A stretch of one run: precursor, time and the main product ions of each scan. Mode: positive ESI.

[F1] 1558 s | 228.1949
95.0850 <524>; 97.1007 <202>; 109.1008 <501>; 111.0801 <76>; 119.0851 <121>; 133.1008 <166>; 137.0957 <113>; 147.1165 <109>; 151.1476 <154>; 175.1476 <999>; 193.1582 <602>; 210.1847 <580>; 211.1688 <268>; 228.1948 <550>

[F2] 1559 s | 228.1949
109.1368 <25>; 129.1551 <22>; 175.1732 <373>; 193.1743 <870>; 210.2327 <134>; 211.2063 <999>

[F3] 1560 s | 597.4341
123.0414 <171>; 283.2620 <220>; 284.2636 <222>; 298.2810 <128>; 307.1861 <190>; 377.2595 <178>; 378.2640 <145>; 439.2740 <145>; 495.3366 <416>; 511.3728 <137>; 512.3769 <403>; 513.3431 <999>; 523.3331 <215>; 579.3984 <784>

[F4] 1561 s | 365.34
95.0850 <330>; 97.1007 <206>; 109.1008 <716>; 111.1164 <216>; 121.1008 <145>; 123.1165 <999>; 137.1321 <370>; 151.1477 <357>; 165.1635 <213>; 191.1789 <150>; 253.0967 <291>; 307.2986 <385>; 323.3301 <308>; 347.3291 <357>

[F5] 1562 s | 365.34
109.1301 <125>; 123.1266 <185>; 137.1407 <52>; 151.1718 <111>; 165.1789 <80>; 191.2130 <69>; 205.2108 <71>; 233.2552 <48>; 253.2865 <66>; 305.3283 <50>; 307.3146 <247>; 309.2590 <102>; 329.3468 <144>; 347.3643 <999>

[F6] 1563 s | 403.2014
123.0835 <47>; 149.1320 <37>; 217.1351 <142>; 235.2090 <38>; 291.1537 <54>; 300.3654 <35>; 329.2912 <62>; 345.3258 <43>; 347.1268 <999>; 357.3727 <61>; 367.3088 <46>; 384.4513 <98>; 385.3098 <713>; 386.3188 <44>

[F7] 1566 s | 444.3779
223.0712 <399>; 224.1961 <200>; 300.3685 <307>; 318.2481 <232>; 345.2743 <210>; 381.3102 <126>; 384.3415 <114>; 386.4015 <187>; 388.2331 <459>; 389.2246 <423>; 409.2977 <119>; 426.3436 <999>; 427.3560 <803>; 435.7223 <206>

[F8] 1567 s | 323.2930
95.0850 <462>; 97.1007 <283>; 109.1008 <798>; 113.0593 <999>; 123.0801 <278>; 123.1165 <757>; 127.0751 <316>; 137.0959 <398>; 137.1322 <662>; 151.1478 <607>; 155.1064 <406>; 165.1635 <296>; 305.2831 <409>; 323.2928 <983>

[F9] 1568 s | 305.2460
107.0488 <116>; 109.1008 <139>; 133.0647 <77>; 135.0802 <693>; 147.0802 <215>; 149.0957 <218>; 151.0750 <857>; 161.0958 <171>; 165.0907 <697>; 175.1113 <854>; 189.1268 <106>; 203.1429 <134>; 263.0458 <123>; 305.2466 <999>

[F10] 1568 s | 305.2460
83.0948 <172>; 135.0762 <342>; 139.1011 <88>; 149.0897 <211>; 151.0713 <263>; 163.1140 <144>; 165.1129 <390>; 175.1192 <999>; 177.1179 <229>; 203.1055 <137>; 217.2158 <79>; 221.1668 <52>; 231.1456 <87>; 287.2196 <875>

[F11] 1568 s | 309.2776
95.0850 <171>; 97.1006 <102>; 109.1007 <203>; 111.1163 <102>; 113.0592 <92>; 123.1164 <190>; 137.1321 <199>; 151.1476 <100>; 165.1268 <79>; 165.1634 <102>; 179.1789 <89>; 183.1375 <188>; 291.2675 <214>; 309.2776 <999>

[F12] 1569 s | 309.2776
123.0977 <77>; 137.1055 <80>; 151.1320 <87>; 165.1566 <181>; 179.1435 <104>; 183.1499 <113>; 193.1760 <76>; 197.1273 <67>; 207.1628 <88>; 211.1408 <72>; 225.1586 <113>; 263.2265 <157>; 273.2449 <139>; 291.2216 <999>

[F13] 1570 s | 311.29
95.1001 <106>; 97.1111 <168>; 109.1348 <141>; 123.1394 <155>; 125.1157 <76>; 137.1486 <94>; 149.1432 <221>; 151.1299 <156>; 165.1691 <119>; 167.1322 <127>; 191.2228 <285>; 255.1778 <88>; 275.2822 <551>; 293.2929 <999>

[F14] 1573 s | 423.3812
95.0850 <277>; 97.1006 <199>; 109.1008 <649>; 111.0800 <152>; 111.1164 <221>; 121.1007 <136>; 123.1165 <479>; 137.1322 <272>; 149.1320 <163>; 151.1477 <422>; 163.1476 <201>; 191.1789 <166>; 387.3611 <192>; 405.3712 <999>

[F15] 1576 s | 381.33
109.1008 <38>; 123.1237 <45>; 137.1407 <51>; 165.1891 <23>; 193.2047 <23>; 195.2357 <27>; 237.2887 <24>; 307.2723 <27>; 321.3203 <28>; 323.2873 <27>; 325.2815 <209>; 335.3657 <433>; 345.4288 <69>; 363.3815 <999>

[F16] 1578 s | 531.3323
109.1007 <33>; 123.1164 <41>; 140.1066 <232>; 265.1759 <141>; 309.1605 <61>; 377.2600 <24>; 377.3007 <108>; 401.1860 <23>; 404.2754 <98>; 419.1942 <61>; 419.2989 <999>; 441.2523 <28>; 473.3957 <85>; 475.2589 <341>

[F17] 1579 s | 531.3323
377.2578 <32>; 404.3496 <24>; 417.4180 <30>; 419.3210 <999>; 420.0564 <31>; 457.2603 <26>; 471.4647 <36>; 473.5067 <105>; 475.2767 <590>; 489.4682 <23>; 495.4232 <36>; 512.6806 <34>; 513.5024 <290>; 514.4850 <39>

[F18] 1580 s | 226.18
95.1198 <20>; 149.1562 <26>; 173.1335 <359>; 191.1486 <334>; 198.1639 <24>; 208.1716 <999>; 209.1115 <522>; 226.1770 <32>

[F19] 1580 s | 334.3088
95.0850 <120>; 109.1007 <95>; 123.1164 <62>; 149.1320 <95>; 166.1585 <999>; 176.1428 <57>; 180.1742 <82>; 194.1534 <388>; 204.1741 <93>; 212.1641 <194>; 222.1846 <236>; 316.2988 <155>; 317.2829 <54>; 334.3091 <707>

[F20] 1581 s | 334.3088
95.1207 <48>; 123.1622 <32>; 137.1286 <36>; 166.2044 <156>; 178.1475 <46>; 194.1563 <615>; 208.2410 <71>; 212.1669 <55>; 222.1906 <57>; 232.1541 <60>; 234.2227 <126>; 246.2422 <67>; 316.3475 <999>; 317.2899 <58>

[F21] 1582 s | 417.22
109.1007 <25>; 123.1166 <22>; 251.0466 <39>; 263.0461 <184>; 305.0930 <511>; 305.1268 <80>; 307.1088 <87>; 319.1086 <146>; 361.1561 <999>; 363.1717 <71>; 375.1704 <37>; 417.2178 <393>

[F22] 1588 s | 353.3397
95.0850 <525>; 97.1006 <507>; 109.1008 <999>; 111.1164 <524>; 121.1007 <190>; 123.1165 <773>; 135.1165 <218>; 137.1322 <466>; 149.1320 <362>; 151.1477 <580>; 163.1478 <174>; 165.1634 <274>; 191.1792 <301>; 335.2937 <168>

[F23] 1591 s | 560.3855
419.4496 <249>; 447.3860 <228>; 448.4532 <153>; 473.2070 <303>; 500.4107 <142>; 501.3378 <285>; 502.4969 <161>; 503.5197 <96>; 515.3507 <999>; 524.2271 <156>; 525.4822 <240>; 541.7374 <194>; 542.4955 <950>; 543.4692 <677>

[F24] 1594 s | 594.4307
291.1935 <182>; 292.2011 <29>; 375.2505 <161>; 376.2585 <355>; 384.2270 <136>; 426.3105 <256>; 468.2844 <44>; 510.3677 <999>; 576.4146 <27>; 594.4246 <214>

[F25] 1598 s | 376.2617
110.0909 <57>; 148.9959 <82>; 208.2231 <67>; 236.2326 <330>; 250.1739 <852>; 292.3317 <81>; 293.3298 <192>; 302.2536 <65>; 313.3751 <58>; 320.2118 <90>; 340.2283 <74>; 341.1993 <68>; 358.2976 <999>; 359.1992 <259>

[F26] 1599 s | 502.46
140.1733 <67>; 251.2235 <51>; 363.3372 <654>; 377.2819 <49>; 389.4363 <76>; 390.3560 <999>; 391.3462 <90>; 446.3256 <53>; 457.2511 <34>; 467.5212 <38>; 484.3825 <146>; 485.3669 <226>; 493.1476 <27>; 493.9581 <33>

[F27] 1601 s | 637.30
353.3027 <25>; 502.8334 <59>; 525.2248 <29>; 581.3206 <999>; 629.0550 <564>

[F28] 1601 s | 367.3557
95.0850 <460>; 97.1006 <424>; 109.1008 <827>; 111.1164 <462>; 123.1164 <999>; 125.1322 <156>; 135.1163 <135>; 137.1320 <534>; 149.1322 <143>; 151.1476 <410>; 163.1476 <189>; 165.1632 <193>; 191.1796 <130>; 205.1948 <139>

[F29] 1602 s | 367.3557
109.0705 <141>; 111.0974 <78>; 123.1110 <261>; 125.1047 <82>; 137.0839 <114>; 151.1174 <213>; 165.1302 <149>; 179.1485 <78>; 193.1650 <130>; 207.1916 <109>; 307.2443 <73>; 311.2776 <96>; 331.3265 <269>; 349.3133 <999>

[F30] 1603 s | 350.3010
123.1299 <86>; 137.1033 <48>; 138.1348 <54>; 192.2224 <59>; 222.2768 <54>; 238.2582 <65>; 266.2485 <77>; 290.3573 <72>; 291.3131 <63>; 292.3427 <154>; 294.3278 <85>; 331.6995 <42>; 332.3297 <999>; 333.3657 <989>

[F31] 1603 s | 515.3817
149.0591 <21>; 347.1397 <52>; 385.1916 <39>; 403.2019 <208>; 403.3019 <33>; 441.2535 <353>; 459.2647 <999>; 497.3167 <48>

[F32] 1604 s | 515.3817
403.3246 <63>; 441.2844 <218>; 457.4266 <26>; 459.2618 <999>; 497.4323 <232>; 498.4262 <53>

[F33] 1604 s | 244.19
95.0850 <113>; 97.0643 <41>; 97.1006 <289>; 107.0851 <110>; 109.1007 <41>; 111.0801 <63>; 111.1163 <67>; 121.1007 <172>; 125.0957 <60>; 163.1477 <999>; 181.1582 <849>; 198.1847 <119>; 227.1636 <249>; 244.1908 <61>

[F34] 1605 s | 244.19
181.1365 <102>; 198.1996 <103>; 209.1792 <23>; 216.1938 <121>; 227.1761 <999>

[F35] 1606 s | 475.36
332.1719 <21>; 363.2872 <24>; 417.4079 <34>; 418.3004 <105>; 419.2522 <315>; 456.8495 <34>; 458.3207 <999>

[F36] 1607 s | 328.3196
95.0851 <96>; 97.1006 <62>; 109.1008 <77>; 111.1164 <50>; 123.1164 <41>; 137.1328 <24>; 156.1739 <25>; 212.2372 <34>; 249.2559 <20>; 267.2674 <73>; 298.3096 <24>; 310.3098 <465>; 311.2937 <826>; 328.3208 <999>

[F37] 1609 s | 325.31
95.0851 <205>; 97.1006 <152>; 109.1009 <292>; 111.1165 <148>; 121.1008 <114>; 123.1165 <251>; 129.0907 <73>; 135.1164 <78>; 137.1323 <135>; 149.1321 <119>; 151.1478 <97>; 163.1478 <86>; 307.2990 <116>; 325.3074 <999>

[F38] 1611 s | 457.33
195.0976 <186>; 331.1720 <999>; 331.7798 <27>; 401.2433 <256>; 439.3374 <130>; 440.3788 <36>

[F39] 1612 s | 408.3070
123.1624 <112>; 221.1660 <773>; 222.1940 <196>; 248.3143 <102>; 249.2232 <258>; 250.1359 <837>; 266.1605 <649>; 334.3987 <99>; 350.4302 <117>; 352.3378 <99>; 362.3449 <652>; 390.3733 <999>; 391.3924 <159>; 406.3517 <212>

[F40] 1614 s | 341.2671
117.0750 <93>; 137.1795 <46>; 229.1853 <97>; 243.2925 <42>; 257.2134 <46>; 267.2343 <502>; 268.1709 <42>; 285.3245 <239>; 296.3051 <76>; 299.2884 <304>; 305.3646 <49>; 313.3534 <40>; 323.3477 <999>; 324.3152 <89>

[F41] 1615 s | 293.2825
95.0850 <102>; 97.1007 <95>; 107.0851 <75>; 109.1008 <176>; 111.1164 <80>; 121.1008 <85>; 123.1164 <183>; 125.0957 <107>; 137.1322 <98>; 149.1321 <108>; 167.1426 <124>; 191.1792 <109>; 275.2727 <98>; 293.2827 <999>

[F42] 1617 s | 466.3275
294.3159 <37>; 312.3904 <307>; 423.3561 <29>; 448.3484 <999>; 449.4349 <148>

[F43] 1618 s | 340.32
123.1611 <28>; 165.1654 <22>; 228.1936 <50>; 242.2525 <28>; 266.1997 <24>; 269.2591 <22>; 280.3461 <156>; 281.2490 <31>; 282.2806 <77>; 283.3009 <89>; 298.3285 <773>; 309.3455 <26>; 312.3843 <176>; 322.3305 <999>

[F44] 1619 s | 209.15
95.1156 <118>; 109.0397 <35>; 125.1000 <55>; 133.1275 <38>; 147.1646 <62>; 149.0974 <252>; 153.1506 <45>; 163.1581 <145>; 166.1154 <44>; 167.0807 <85>; 173.1828 <663>; 181.2085 <50>; 191.1500 <999>; 192.1364 <65>

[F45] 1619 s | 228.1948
95.0850 <536>; 97.1007 <200>; 109.1008 <501>; 119.0851 <122>; 133.1008 <177>; 137.0959 <102>; 147.1166 <120>; 149.1322 <85>; 151.1477 <155>; 175.1477 <999>; 193.1582 <613>; 210.1848 <571>; 211.1690 <266>; 228.1952 <537>

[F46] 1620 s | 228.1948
95.0900 <25>; 135.1077 <23>; 175.1643 <380>; 193.1491 <883>; 210.1989 <216>; 211.1601 <999>

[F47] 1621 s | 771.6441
459.2645 <63>; 577.6163 <89>; 599.6417 <106>; 659.5730 <200>; 660.5082 <67>; 692.7939 <114>; 711.6001 <122>; 729.5496 <83>; 735.4330 <80>; 736.5255 <999>; 739.6655 <68>; 753.5339 <325>; 754.4334 <137>; 756.9767 <67>

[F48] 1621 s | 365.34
95.0850 <379>; 97.1007 <155>; 109.1008 <727>; 111.1164 <231>; 123.1165 <999>; 137.1322 <373>; 149.1322 <141>; 151.1478 <312>; 163.1475 <142>; 165.1634 <226>; 307.2985 <463>; 309.1844 <156>; 323.3300 <419>; 347.3294 <329>

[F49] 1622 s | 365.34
109.0359 <98>; 123.1085 <143>; 151.1095 <79>; 179.2291 <41>; 191.2408 <52>; 205.1400 <51>; 221.2178 <44>; 253.1783 <42>; 297.1660 <70>; 307.3503 <236>; 309.1518 <91>; 323.3214 <59>; 329.3474 <112>; 347.3408 <999>

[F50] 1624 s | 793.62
408.3323 <863>; 606.5888 <163>; 608.5869 <999>; 619.6728 <165>; 653.6926 <187>; 730.1919 <187>; 733.5397 <380>; 734.5651 <169>; 735.6302 <244>; 736.6744 <211>; 757.7146 <294>; 758.6782 <160>; 775.5489 <805>; 776.4431 <464>

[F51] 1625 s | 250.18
109.1465 <125>; 110.1135 <172>; 124.0972 <225>; 135.0469 <102>; 137.1632 <87>; 149.1707 <132>; 150.1939 <102>; 161.1833 <172>; 177.1992 <657>; 206.2577 <135>; 208.1709 <74>; 222.2308 <106>; 232.2395 <999>; 233.1884 <670>

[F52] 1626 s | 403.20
149.0567 <54>; 217.1411 <157>; 263.1394 <58>; 281.2844 <51>; 291.0943 <67>; 329.2359 <50>; 345.2601 <36>; 347.1155 <999>; 348.1339 <49>; 357.3869 <60>; 367.3593 <56>; 384.3429 <138>; 385.3430 <799>; 386.2481 <56>

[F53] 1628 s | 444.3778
223.2609 <75>; 224.2247 <146>; 257.2986 <98>; 311.3135 <928>; 318.1683 <101>; 332.2901 <58>; 339.3817 <69>; 371.3001 <107>; 386.4301 <74>; 388.3510 <395>; 398.4426 <89>; 409.3529 <208>; 426.4496 <999>; 427.4097 <545>

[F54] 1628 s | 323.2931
95.0850 <552>; 109.1008 <807>; 113.0592 <999>; 123.0800 <328>; 123.1165 <792>; 127.0749 <308>; 137.0957 <383>; 137.1321 <705>; 151.1477 <604>; 155.1063 <420>; 165.1632 <338>; 277.2879 <313>; 305.2831 <457>; 323.2928 <986>

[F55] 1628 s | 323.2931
137.1266 <108>; 151.1132 <110>; 169.1142 <116>; 183.1490 <149>; 197.1524 <167>; 211.1403 <148>; 225.1534 <180>; 239.1846 <259>; 249.2419 <157>; 253.1943 <134>; 267.2509 <119>; 277.2952 <407>; 287.3033 <128>; 305.2660 <999>

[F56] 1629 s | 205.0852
97.0969 <26>; 107.1162 <33>; 109.1358 <70>; 111.0197 <23>; 121.0442 <73>; 135.0992 <737>; 147.1058 <45>; 149.0234 <999>; 161.1284 <30>; 163.1827 <118>; 177.2258 <49>; 187.2100 <120>

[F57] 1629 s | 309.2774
95.0850 <184>; 97.1007 <113>; 109.1008 <219>; 111.1164 <87>; 123.1165 <210>; 137.1322 <164>; 151.1476 <94>; 165.1268 <59>; 165.1633 <83>; 179.1790 <71>; 183.1376 <74>; 207.1738 <51>; 291.2677 <176>; 309.2778 <999>

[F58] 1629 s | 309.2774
109.1293 <102>; 111.1120 <70>; 123.1013 <124>; 137.1034 <128>; 165.1727 <180>; 179.1886 <98>; 183.1865 <87>; 193.1783 <87>; 197.1986 <81>; 207.1736 <106>; 211.1846 <77>; 225.1919 <129>; 273.2935 <137>; 291.2983 <999>

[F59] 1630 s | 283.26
88.0963 <999>; 102.0942 <965>; 116.0682 <503>; 125.0661 <141>; 130.0507 <339>; 139.1676 <150>; 172.1717 <193>; 186.2155 <232>; 200.1706 <366>; 227.1869 <217>; 228.2784 <153>; 242.2495 <190>; 247.2466 <493>; 265.3117 <798>

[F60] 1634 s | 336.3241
97.0905 <264>; 111.1237 <189>; 152.1255 <130>; 166.1519 <178>; 178.1736 <136>; 180.1872 <148>; 192.1425 <213>; 206.2040 <281>; 208.1537 <139>; 220.1889 <216>; 234.0859 <152>; 306.3115 <176>; 318.2922 <999>; 319.2579 <198>

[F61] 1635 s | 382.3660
323.2835 <27>; 326.3003 <82>; 336.3621 <69>; 340.3751 <94>; 346.3027 <29>; 354.3795 <999>; 364.3284 <286>; 365.3328 <43>; 382.3644 <522>

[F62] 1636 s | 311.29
95.0749 <77>; 97.0572 <81>; 109.1053 <74>; 123.1042 <135>; 143.1296 <91>; 149.1243 <77>; 151.1321 <87>; 167.1268 <104>; 191.1525 <98>; 253.1918 <110>; 255.1388 <122>; 275.2433 <341>; 279.2240 <89>; 293.2665 <999>

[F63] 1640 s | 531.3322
123.1167 <28>; 140.1065 <218>; 250.1765 <38>; 265.1771 <96>; 309.1606 <60>; 377.3015 <139>; 404.2765 <110>; 418.2885 <26>; 419.1951 <46>; 419.2990 <999>; 441.2540 <42>; 446.3580 <84>; 473.3948 <78>; 475.2591 <335>

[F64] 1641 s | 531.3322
250.1818 <33>; 377.3082 <49>; 404.3228 <29>; 419.2656 <999>; 441.3035 <41>; 446.4001 <98>; 471.4510 <38>; 473.4997 <68>; 475.2357 <515>; 485.4568 <25>; 495.3899 <27>; 512.4706 <24>; 513.5125 <312>; 514.4348 <43>

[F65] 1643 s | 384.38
284.3000 <79>; 324.3606 <45>; 328.3187 <30>; 366.4165 <999>; 367.3635 <122>

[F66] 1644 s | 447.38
85.0962 <88>; 99.0660 <95>; 123.1094 <74>; 141.1018 <264>; 149.0181 <67>; 289.1367 <368>; 307.1414 <232>; 321.2549 <70>; 387.2904 <98>; 389.3111 <165>; 391.2045 <420>; 411.2535 <91>; 429.3544 <999>; 430.4069 <99>

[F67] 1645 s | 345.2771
135.0801 <13>; 149.0594 <27>; 173.0956 <73>; 175.1113 <11>; 177.0905 <18>; 201.1269 <551>; 215.1427 <12>; 219.1374 <47>; 245.1507 <13>; 289.0978 <116>; 345.2776 <999>

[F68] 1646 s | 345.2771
149.0729 <58>; 173.1140 <58>; 201.1462 <999>; 203.1927 <31>; 219.1682 <123>; 223.2769 <28>; 233.2595 <29>; 261.2737 <59>; 271.2410 <29>; 275.2167 <31>; 289.1297 <227>; 309.2473 <29>; 327.3096 <257>; 345.2816 <693>

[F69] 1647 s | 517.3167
91.1208 <326>; 97.1007 <635>; 107.0858 <384>; 109.1009 <767>; 121.1001 <304>; 123.1169 <589>; 175.9688 <328>; 201.9730 <330>; 327.8166 <339>; 390.9944 <322>; 422.7027 <403>; 460.2677 <418>; 461.2783 <999>; 499.4154 <467>

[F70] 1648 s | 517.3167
377.4016 <59>; 391.2820 <76>; 405.3390 <66>; 443.3472 <95>; 457.4016 <57>; 459.4402 <150>; 460.3531 <113>; 461.3055 <427>; 471.5579 <61>; 481.4977 <140>; 482.4330 <59>; 498.6899 <99>; 499.4308 <999>; 500.3243 <160>

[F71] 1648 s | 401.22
149.0594 <7>; 216.2317 <5>; 289.0962 <6>; 311.2935 <102>; 312.2974 <25>; 345.1606 <156>; 370.3678 <7>; 383.3307 <7>; 401.2227 <999>

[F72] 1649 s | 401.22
149.0699 <29>; 216.2305 <24>; 233.1928 <31>; 289.2045 <30>; 311.3601 <482>; 312.3478 <137>; 341.3433 <29>; 345.1982 <999>; 346.2878 <31>; 355.3777 <31>; 365.3585 <27>; 370.4197 <43>; 383.3790 <258>; 384.3410 <73>

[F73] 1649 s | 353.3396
95.0851 <555>; 97.1007 <579>; 109.1009 <999>; 111.1165 <559>; 121.1009 <280>; 123.1165 <857>; 135.1164 <248>; 137.1324 <471>; 149.1322 <386>; 151.1478 <560>; 165.1635 <312>; 191.1794 <312>; 335.2954 <201>; 335.3271 <199>

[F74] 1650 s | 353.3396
109.1040 <111>; 111.1227 <78>; 123.1311 <135>; 125.1180 <65>; 151.1303 <137>; 165.1497 <94>; 177.1781 <57>; 191.2139 <151>; 207.2510 <59>; 233.2131 <89>; 297.3031 <55>; 309.3512 <80>; 317.3672 <298>; 335.3412 <999>

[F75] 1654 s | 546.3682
104.1062 <113>; 123.0797 <100>; 202.8560 <100>; 262.8799 <87>; 309.2764 <133>; 315.9524 <87>; 331.0254 <93>; 391.3526 <999>; 403.2024 <366>; 459.2633 <189>; 487.4131 <156>; 488.4166 <104>; 527.4462 <150>; 544.0852 <84>

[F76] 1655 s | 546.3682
391.3213 <461>; 434.4008 <118>; 459.3414 <228>; 483.3225 <66>; 487.3558 <201>; 488.3692 <157>; 490.2776 <162>; 500.4572 <95>; 501.5318 <111>; 510.4845 <183>; 511.3610 <170>; 527.4786 <300>; 528.5533 <856>; 529.3563 <999>

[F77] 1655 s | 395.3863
95.0850 <421>; 97.1007 <545>; 109.1008 <999>; 111.1165 <576>; 123.1165 <747>; 125.1321 <234>; 127.1115 <153>; 137.1323 <451>; 149.1322 <232>; 151.1478 <584>; 165.1634 <241>; 191.1791 <232>; 193.1947 <116>; 377.3411 <178>

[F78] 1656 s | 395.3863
95.1137 <260>; 109.1094 <493>; 111.1155 <241>; 123.1068 <360>; 125.1022 <224>; 137.1200 <290>; 151.1559 <507>; 165.1778 <327>; 191.1957 <219>; 193.1865 <347>; 233.2161 <203>; 339.2310 <257>; 359.3696 <498>; 377.3520 <999>

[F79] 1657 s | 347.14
123.1639 <61>; 151.0975 <47>; 163.1388 <26>; 165.2027 <37>; 179.1262 <26>; 201.2049 <34>; 202.1164 <42>; 203.2403 <38>; 207.1718 <45>; 221.1653 <36>; 235.1699 <34>; 263.2874 <53>; 291.0798 <999>; 329.2621 <277>

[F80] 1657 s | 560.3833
102.1273 <999>; 109.1013 <20>; 123.0796 <22>; 227.2003 <22>; 338.2319 <23>; 417.2133 <30>; 441.2553 <41>; 459.2663 <55>

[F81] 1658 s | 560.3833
419.2033 <130>; 473.4202 <148>; 500.4817 <80>; 501.4388 <91>; 502.4731 <158>; 503.3867 <185>; 504.1813 <98>; 507.2961 <80>; 514.5881 <84>; 515.3948 <425>; 525.3125 <166>; 541.4865 <253>; 542.4235 <999>; 543.3707 <861>

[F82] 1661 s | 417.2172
109.1007 <36>; 123.1165 <32>; 263.0458 <88>; 305.0928 <330>; 305.1288 <152>; 307.1082 <57>; 319.1082 <128>; 361.1588 <999>; 361.2438 <20>; 363.1716 <57>; 375.1715 <39>; 417.2176 <619>

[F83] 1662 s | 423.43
95.0850 <13>; 109.1009 <19>; 111.1166 <10>; 123.1165 <100>; 137.1321 <11>; 140.1431 <237>; 149.0593 <12>; 151.1478 <15>; 284.2941 <10>; 350.3408 <84>; 387.3605 <13>; 405.3713 <84>; 406.4035 <86>; 423.4297 <999>

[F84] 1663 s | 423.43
140.1529 <174>; 301.2541 <35>; 311.2768 <23>; 323.3260 <23>; 349.3345 <45>; 350.3874 <232>; 363.3472 <41>; 365.4157 <32>; 367.3384 <89>; 377.3448 <131>; 382.3014 <60>; 387.3965 <106>; 405.4374 <999>; 406.4473 <559>

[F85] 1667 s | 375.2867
207.1732 <73>; 235.2023 <60>; 236.1926 <535>; 250.1977 <999>; 291.3000 <58>; 292.3088 <69>; 293.2466 <134>; 302.2406 <91>; 320.3094 <84>; 340.3040 <52>; 341.2856 <56>; 357.3468 <189>; 358.3034 <910>; 359.2487 <172>

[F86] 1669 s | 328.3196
95.0850 <105>; 97.1007 <49>; 109.1008 <67>; 111.1164 <31>; 123.1166 <50>; 137.1324 <22>; 212.2361 <24>; 249.2585 <20>; 267.2676 <55>; 268.2993 <48>; 298.3097 <53>; 310.3098 <365>; 311.2936 <841>; 328.3206 <999>

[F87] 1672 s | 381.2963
123.0922 <88>; 125.1670 <67>; 137.1729 <147>; 151.1668 <120>; 165.1509 <88>; 195.2044 <58>; 279.2635 <59>; 295.2882 <59>; 321.3026 <60>; 325.2946 <378>; 335.3503 <198>; 345.3392 <141>; 362.4348 <64>; 363.3314 <999>

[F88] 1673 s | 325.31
95.0849 <151>; 97.1007 <141>; 109.1008 <222>; 111.1165 <142>; 121.1008 <64>; 123.1165 <189>; 135.0801 <84>; 137.1322 <95>; 149.1321 <118>; 151.1478 <79>; 163.1479 <63>; 289.2881 <97>; 307.2987 <157>; 325.3062 <999>

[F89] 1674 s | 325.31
97.1144 <75>; 109.1362 <80>; 111.1192 <72>; 137.1124 <63>; 149.1372 <87>; 191.1967 <99>; 227.2018 <66>; 241.2112 <73>; 255.2866 <68>; 269.2154 <111>; 283.3314 <99>; 289.3006 <276>; 307.2735 <999>; 325.3087 <63>

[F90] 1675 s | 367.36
95.1270 <58>; 109.1235 <115>; 111.1258 <86>; 123.1355 <147>; 125.1019 <73>; 137.1504 <95>; 151.1980 <179>; 165.1816 <119>; 191.1880 <63>; 193.2483 <82>; 207.2024 <81>; 311.3079 <61>; 331.3940 <232>; 349.3356 <999>

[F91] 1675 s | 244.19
95.0851 <64>; 97.0643 <25>; 97.1007 <170>; 107.0852 <71>; 111.0800 <47>; 111.1165 <43>; 121.1008 <102>; 123.1165 <31>; 125.0959 <34>; 163.1478 <879>; 181.1583 <999>; 198.1849 <152>; 227.1638 <542>; 244.1907 <198>

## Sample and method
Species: Homo sapiens
Instrument: LTQ Orbitrap Velos
Treatment: icMERS-CoV infection
Material: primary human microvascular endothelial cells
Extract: MPLEx chloroform phase (lipids)
Method: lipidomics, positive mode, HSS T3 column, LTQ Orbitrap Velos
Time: 48 h
Project: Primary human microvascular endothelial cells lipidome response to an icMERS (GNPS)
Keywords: omics, lipidomics, MERS-CoV
